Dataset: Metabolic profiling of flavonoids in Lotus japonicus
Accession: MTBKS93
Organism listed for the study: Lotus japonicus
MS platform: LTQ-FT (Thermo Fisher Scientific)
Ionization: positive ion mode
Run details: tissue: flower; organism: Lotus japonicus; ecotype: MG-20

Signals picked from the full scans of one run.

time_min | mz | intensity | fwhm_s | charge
16.35 | 266.234 | 1.7e5 | 25 | -
16.38 | 294.265 | 2.9e5 | 14 | 1
16.44 | 609.284 | 3.5e5 | 307 | 1
16.46 | 270.096 | 9.2e5 | 5 | 1
16.50 | 637.749 | 7.6e5 | 12 | 2
16.50 | 526.178 | 3.3e5 | 12 | 2
16.50 | 514.697 | 1.7e5 | 14 | -
16.52 | 270.096 | 1.3e6 | 8 | 1
16.52 | 645.736 | 2.5e5 | 12 | 2
16.54 | 495.221 | 4.5e6 | 9 | 1
16.54 | 265.141 | 9.2e5 | 8 | 1
16.54 | 512.248 | 3.3e5 | 9 | 1
16.54 | 410.168 | 3.3e5 | 9 | 1
16.54 | 649.733 | 3.2e5 | 12 | 2
16.55 | 517.203 | 1.0e6 | 11 | 1
16.55 | 761.303 | 5.8e5 | 11 | 2
16.55 | 514.195 | 3.8e5 | 13 | -
16.55 | 522.181 | 2.7e5 | 12 | -
16.63 | 533.237 | 2.0e5 | 6 | 1
16.63 | 253.117 | 1.6e5 | 3 | 1
16.64 | 286.130 | 6.1e5 | 8 | 1
16.66 | 253.117 | 3.1e5 | 6 | 1
16.66 | 294.265 | 2.7e5 | 7 | -
16.71 | 483.244 | 7.7e5 | 8 | 1
17.28 | 266.234 | 1.7e5 | 45 | -
17.49 | 266.234 | 1.9e5 | 7 | -
17.65 | 271.189 | 3.2e5 | 73 | -
17.81 | 294.265 | 3.1e5 | 73 | 1
17.93 | 294.265 | 3.3e5 | 4 | 1
17.93 | 271.189 | 3.0e5 | 5 | 1
17.96 | 545.234 | 6.5e5 | 8 | 1
17.96 | 284.112 | 4.0e5 | 9 | 1
17.96 | 279.156 | 3.9e5 | 8 | 1
17.96 | 266.234 | 1.7e5 | 39 | -
17.98 | 271.189 | 3.0e5 | 3 | -
17.98 | 540.279 | 2.0e5 | 8 | 1
18.14 | 271.189 | 2.6e5 | 4 | -
18.14 | 289.093 | 2.0e5 | 8 | 1
18.17 | 311.075 | 3.9e5 | 5 | 1
18.17 | 599.163 | 2.8e5 | 8 | 1
18.18 | 427.210 | 5.1e5 | 7 | 1
18.18 | 282.096 | 2.9e5 | 5 | -
18.20 | 454.173 | 1.2e6 | 8 | 1
18.23 | 425.194 | 4.6e6 | 9 | 1
18.24 | 414.287 | 1.5e6 | 22 | 1
18.24 | 360.204 | 9.6e5 | 9 | 1
18.24 | 372.240 | 4.6e5 | 22 | 1
18.24 | 282.096 | 3.7e5 | 4 | 1
18.24 | 541.204 | 3.1e5 | 9 | 1
18.37 | 485.216 | 5.4e5 | 24 | 1
18.38 | 342.118 | 2.8e5 | 22 | 1
18.40 | 294.265 | 2.4e5 | 4 | -
18.41 | 271.189 | 1.9e5 | 7 | -
18.49 | 271.189 | 2.3e5 | 5 | -
18.59 | 271.189 | 2.8e5 | 6 | -
18.62 | 587.248 | 6.0e5 | 9 | 1
18.62 | 294.265 | 3.0e5 | 37 | -
18.70 | 271.189 | 3.2e5 | 7 | 1
18.75 | 328.140 | 3.1e5 | 10 | 1
18.75 | 271.189 | 3.1e5 | 15 | 1
18.76 | 589.263 | 2.4e5 | 8 | 1
18.79 | 284.112 | 1.7e5 | 10 | 1
18.90 | 543.219 | 2.3e5 | 10 | 1
18.95 | 521.237 | 4.4e5 | 14 | 1
18.96 | 277.141 | 1.8e6 | 5 | -
18.96 | 259.610 | 1.9e5 | 12 | 2
18.98 | 260.114 | 1.1e6 | 6 | -
19.01 | 282.096 | 1.3e6 | 8 | 1
19.05 | 519.221 | 7.1e6 | 16 | 1
19.05 | 536.248 | 1.6e6 | 19 | 1
19.05 | 538.195 | 3.5e5 | 22 | 2
19.05 | 259.611 | 2.9e5 | 15 | -
19.05 | 675.736 | 1.9e5 | 20 | 1
19.07 | 277.141 | 2.2e6 | 11 | 1
19.07 | 282.096 | 1.4e6 | 4 | 1
19.07 | 305.172 | 2.5e5 | 17 | -
19.07 | 259.612 | 2.3e5 | 14 | -
19.08 | 541.203 | 2.5e6 | 21 | 1
19.08 | 260.114 | 1.3e6 | 9 | 1
19.08 | 667.749 | 6.4e5 | 19 | 2
19.08 | 797.304 | 3.6e5 | 19 | 2
19.08 | 546.182 | 2.3e5 | 19 | 2
19.08 | 301.141 | 2.0e5 | 16 | 1
19.12 | 550.179 | 2.4e5 | 20 | 2
19.12 | 679.733 | 2.4e5 | 20 | 1
19.18 | 260.114 | 1.0e6 | 4 | -
19.18 | 519.211 | 2.5e5 | 6 | -
19.25 | 271.189 | 2.3e5 | 10 | -
19.34 | 294.265 | 3.3e5 | 15 | 1
19.34 | 266.234 | 1.9e5 | 12 | -
19.44 | 271.189 | 3.3e5 | 13 | 1
19.52 | 260.114 | 3.8e5 | 5 | -
19.52 | 266.234 | 1.9e5 | 6 | 1
19.55 | 282.096 | 1.5e6 | 5 | 1
19.56 | 278.144 | 1.7e5 | 5 | -
19.61 | 277.141 | 2.0e6 | 16 | -
19.61 | 282.096 | 1.6e6 | 18 | 1
19.61 | 536.248 | 1.2e6 | 24 | 1
19.65 | 260.114 | 4.1e6 | 6 | -
19.65 | 519.204 | 2.4e5 | 9 | 1
19.69 | 519.221 | 1.9e7 | 19 | 1
19.69 | 259.611 | 8.6e5 | 19 | 1
19.69 | 305.172 | 3.7e5 | 9 | -
19.69 | 259.609 | 1.7e5 | 23 | 2
19.69 | 301.141 | 1.7e5 | 15 | 1
19.70 | 259.612 | 5.5e5 | 20 | -
19.75 | 260.114 | 4.6e6 | 14 | 1
19.75 | 422.168 | 5.1e5 | 17 | 1
19.78 | 305.172 | 4.0e5 | 13 | -
19.84 | 277.141 | 1.9e6 | 5 | -
19.87 | 283.099 | 1.6e5 | 15 | -
19.90 | 541.204 | 2.1e6 | 27 | 1
19.90 | 538.195 | 1.0e6 | 27 | 2
19.90 | 546.182 | 3.1e5 | 27 | 2
19.91 | 282.096 | 1.6e6 | 8 | -
19.91 | 667.750 | 4.6e5 | 27 | 2
19.91 | 550.179 | 3.9e5 | 27 | 2
19.91 | 797.304 | 3.3e5 | 26 | 2
19.91 | 679.733 | 2.4e5 | 18 | 2
19.91 | 675.736 | 1.8e5 | 27 | 2
19.91 | 551.177 | 1.8e5 | 18 | -
19.96 | 271.189 | 2.3e5 | 5 | -
19.97 | 266.234 | 1.8e5 | 6 | -
20.03 | 266.234 | 1.8e5 | 24 | -
20.31 | 294.265 | 3.2e5 | 93 | -
20.61 | 266.234 | 1.7e5 | 21 | -
21.01 | 266.234 | 1.7e5 | 25 | -
21.06 | 271.189 | 3.7e5 | 136 | -
21.28 | 266.234 | 1.7e5 | 11 | -
21.50 | 261.132 | 2.9e5 | 10 | 1
21.52 | 256.176 | 1.7e5 | 9 | -
21.53 | 284.208 | 4.2e5 | 32 | 1
21.63 | 294.265 | 2.6e5 | 14 | -
21.63 | 266.234 | 1.8e5 | 30 | 1
21.96 | 294.265 | 2.8e5 | 26 | -
22.13 | 370.296 | 1.1e6 | 15 | 1
22.13 | 360.239 | 3.9e5 | 14 | 1
22.13 | 328.250 | 3.1e5 | 14 | 1
22.15 | 294.265 | 1.9e5 | 5 | -
22.24 | 294.265 | 2.2e5 | 5 | -
22.42 | 271.189 | 3.3e5 | 14 | 1
22.48 | 294.265 | 2.8e5 | 14 | -
22.49 | 385.148 | 2.3e5 | 12 | 1
22.53 | 266.234 | 1.9e5 | 23 | -
22.57 | 673.793 | 2.1e5 | 26 | -
22.59 | 673.291 | 5.5e5 | 27 | 1
22.59 | 555.209 | 2.0e5 | 27 | -
22.59 | 934.417 | 1.9e5 | 24 | -
22.59 | 804.355 | 1.8e5 | 26 | -
22.60 | 523.240 | 5.9e5 | 5 | -
22.60 | 803.854 | 4.1e5 | 26 | 1
22.62 | 284.112 | 1.7e6 | 16 | 1
22.66 | 303.157 | 2.8e5 | 6 | -
22.66 | 523.233 | 2.7e5 | 14 | -
22.71 | 523.252 | 2.9e7 | 16 | 1
22.71 | 261.626 | 1.4e6 | 10 | 1
22.72 | 262.130 | 1.7e6 | 18 | 1
22.72 | 424.184 | 1.6e6 | 17 | 1
22.72 | 261.624 | 2.5e5 | 10 | 2
22.74 | 303.157 | 3.5e5 | 12 | 1
22.75 | 307.188 | 2.2e5 | 19 | 1
22.78 | 261.627 | 1.2e6 | 14 | 1
22.80 | 279.156 | 1.6e6 | 17 | 1
22.84 | 540.280 | 5.5e5 | 23 | 1
22.86 | 284.112 | 1.7e6 | 11 | -
22.86 | 789.216 | 2.0e5 | 8 | 1
22.87 | 933.916 | 2.2e5 | 25 | -
22.89 | 545.235 | 1.1e6 | 25 | 1
22.89 | 672.789 | 9.3e5 | 27 | -
22.89 | 542.227 | 5.7e5 | 28 | 2
22.89 | 803.352 | 5.7e5 | 26 | -
22.89 | 554.211 | 4.2e5 | 27 | 2
22.89 | 684.773 | 3.8e5 | 25 | 2
22.89 | 550.213 | 3.3e5 | 15 | 2
22.89 | 680.776 | 3.0e5 | 14 | -
22.92 | 685.308 | 3.1e5 | 10 | 1
22.93 | 271.189 | 2.5e5 | 5 | -
22.99 | 271.189 | 3.4e5 | 4 | -
22.99 | 266.234 | 2.0e5 | 4 | -
23.01 | 609.284 | 3.6e5 | 280 | 1
23.01 | 294.265 | 2.6e5 | 9 | -
23.07 | 474.175 | 3.8e5 | 10 | 1
23.15 | 789.212 | 3.7e5 | 8 | 1
23.32 | 271.189 | 3.8e5 | 22 | -
23.37 | 266.234 | 1.9e5 | 95 | -
23.40 | 411.199 | 6.2e5 | 10 | 1
23.40 | 294.265 | 2.9e5 | 23 | -
23.40 | 809.321 | 2.9e5 | 8 | 1
23.42 | 416.154 | 5.9e5 | 10 | 1
23.45 | 294.265 | 3.0e5 | 11 | -
23.79 | 294.265 | 3.0e5 | 20 | 1
23.85 | 271.189 | 4.1e5 | 38 | -
23.97 | 773.217 | 2.1e5 | 8 | 1
24.04 | 300.203 | 5.1e5 | 9 | 1
24.06 | 305.158 | 5.3e5 | 16 | -
24.06 | 271.189 | 3.1e5 | 4 | -
24.07 | 328.234 | 5.8e5 | 15 | -
24.09 | 283.176 | 2.3e5 | 18 | 1
24.31 | 773.217 | 6.6e5 | 8 | 1
24.32 | 271.189 | 4.0e5 | 31 | 1
